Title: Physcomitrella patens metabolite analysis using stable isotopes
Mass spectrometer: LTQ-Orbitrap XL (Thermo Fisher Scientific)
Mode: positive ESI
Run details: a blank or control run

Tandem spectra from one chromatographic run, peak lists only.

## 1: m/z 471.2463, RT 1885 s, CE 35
176.982 (15)
215.998 (5)
217.987 (91)
384.069 (8)
428.057 (5)
429.369 (17)
429.996 (100)
446.962 (18)
447.823 (14)

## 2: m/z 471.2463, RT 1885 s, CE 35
177.027 (11)
217.936 (45)
218.979 (27)
228.878 (8)
243.168 (5)
385.164 (5)
430.181 (30)
431.017 (100)
448.492 (15)
449.101 (4)

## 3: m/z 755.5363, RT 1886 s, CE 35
373.300 (12)
444.060 (12)
453.367 (7)
555.487 (6)
627.472 (12)
694.751 (7)
696.070 (24)
699.497 (15)
711.443 (12)
712.510 (7)
713.866 (100)
714.562 (23)
731.043 (7)
737.175 (16)

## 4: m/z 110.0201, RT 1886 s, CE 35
89.606 (100)
98.454 (23)

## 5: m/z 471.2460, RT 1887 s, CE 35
177.076 (13)
217.928 (76)
384.163 (7)
427.994 (5)
429.904 (100)
446.241 (6)
447.393 (27)

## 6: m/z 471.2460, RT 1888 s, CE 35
177.013 (8)
217.960 (45)
219.012 (21)
229.152 (6)
242.983 (4)
385.208 (7)
429.839 (12)
430.445 (9)
431.062 (100)
447.875 (19)
448.797 (14)

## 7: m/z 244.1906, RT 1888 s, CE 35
226.188 (100)

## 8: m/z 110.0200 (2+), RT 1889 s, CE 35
89.778 (100)
98.390 (17)

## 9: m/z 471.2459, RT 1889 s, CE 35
176.945 (14)
216.065 (5)
217.928 (91)
384.112 (9)
427.960 (6)
429.348 (21)
430.039 (100)
431.090 (5)
446.434 (7)
447.232 (21)
447.890 (11)

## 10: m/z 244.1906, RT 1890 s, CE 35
226.225 (100)

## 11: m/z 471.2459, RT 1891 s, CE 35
176.985 (10)
217.971 (50)
218.915 (24)
220.041 (4)
229.045 (9)
242.988 (8)
385.173 (6)
425.176 (7)
429.998 (59)
431.023 (100)
446.732 (9)
447.668 (21)
448.683 (17)
457.128 (4)

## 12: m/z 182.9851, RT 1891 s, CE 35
139.116 (8)
141.994 (100)

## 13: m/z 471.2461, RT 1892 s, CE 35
176.951 (11)
217.954 (56)
384.093 (5)
429.960 (100)
446.179 (5)
447.375 (24)

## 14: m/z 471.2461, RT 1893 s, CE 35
177.066 (9)
217.971 (54)
219.053 (25)
229.032 (7)
385.174 (7)
430.202 (34)
431.105 (100)
447.504 (8)
448.461 (28)

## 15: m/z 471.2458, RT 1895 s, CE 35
177.076 (9)
217.972 (55)
384.245 (5)
430.000 (100)
446.314 (5)
447.412 (21)

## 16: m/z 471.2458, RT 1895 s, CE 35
176.897 (12)
217.968 (50)
218.979 (28)
228.914 (7)
242.967 (4)
247.758 (4)
385.221 (5)
426.119 (5)
430.250 (47)
431.025 (100)
446.666 (8)
447.757 (19)

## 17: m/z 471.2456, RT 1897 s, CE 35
176.975 (12)
216.017 (5)
217.959 (80)
384.062 (7)
428.067 (6)
429.925 (100)
430.994 (4)
446.131 (5)
446.950 (12)
447.716 (17)

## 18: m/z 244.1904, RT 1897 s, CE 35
226.178 (100)

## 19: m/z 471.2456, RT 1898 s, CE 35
176.996 (9)
217.972 (46)
218.959 (25)
229.114 (5)
242.983 (6)
385.225 (7)
429.437 (6)
430.084 (43)
431.101 (100)
446.924 (10)
448.321 (24)

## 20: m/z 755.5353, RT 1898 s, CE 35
443.938 (13)
445.482 (7)
619.944 (8)
622.495 (11)
681.186 (8)
696.028 (17)
699.312 (13)
709.008 (9)
713.308 (18)
714.129 (100)
730.319 (17)
736.657 (16)
743.163 (7)
748.346 (7)

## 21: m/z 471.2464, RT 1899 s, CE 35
176.971 (15)
215.959 (4)
217.979 (90)
384.208 (7)
427.927 (6)
429.371 (19)
430.078 (100)
431.028 (5)
445.903 (4)
447.341 (35)

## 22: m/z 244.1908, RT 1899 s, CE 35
226.151 (100)

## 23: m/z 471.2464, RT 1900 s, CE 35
177.027 (9)
217.953 (43)
218.971 (23)
229.138 (5)
242.861 (5)
429.971 (24)
430.955 (100)
447.156 (6)
448.049 (14)
448.915 (10)

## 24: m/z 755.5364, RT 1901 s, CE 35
308.199 (5)
514.466 (7)
684.256 (4)
696.088 (24)
697.021 (6)
713.283 (36)
714.179 (100)
714.949 (12)
729.837 (6)
731.504 (9)
737.228 (16)
738.536 (4)
739.835 (8)

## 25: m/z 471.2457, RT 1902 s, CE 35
176.977 (12)
217.947 (79)
384.214 (6)
427.976 (4)
429.902 (100)
447.363 (27)

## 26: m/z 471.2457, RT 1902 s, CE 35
176.906 (11)
218.006 (56)
219.014 (23)
229.096 (10)
242.935 (8)
416.429 (5)
425.333 (5)
430.177 (31)
431.086 (100)
446.289 (5)
447.342 (13)
448.114 (12)
448.769 (12)

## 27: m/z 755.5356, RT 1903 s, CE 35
443.869 (8)
456.219 (14)
653.423 (6)
695.354 (19)
696.279 (40)
709.267 (7)
713.524 (58)
714.165 (100)
729.829 (6)
731.440 (24)
736.906 (20)
737.569 (10)
739.755 (7)
742.894 (11)

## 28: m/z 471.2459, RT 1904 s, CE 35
177.045 (15)
215.988 (5)
217.963 (92)
384.140 (9)
428.040 (6)
429.390 (20)
430.043 (100)
430.937 (4)
445.872 (5)
447.104 (22)
447.872 (10)

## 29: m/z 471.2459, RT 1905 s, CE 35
176.954 (7)
218.002 (33)
219.067 (20)
243.144 (5)
429.963 (20)
431.004 (100)
446.706 (6)
448.232 (21)
449.079 (5)

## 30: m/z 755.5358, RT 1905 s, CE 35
317.306 (5)
362.444 (4)
387.093 (6)
501.301 (5)
650.887 (6)
699.298 (5)
713.983 (100)
718.974 (5)
731.262 (39)
736.251 (26)
737.051 (9)
745.849 (9)
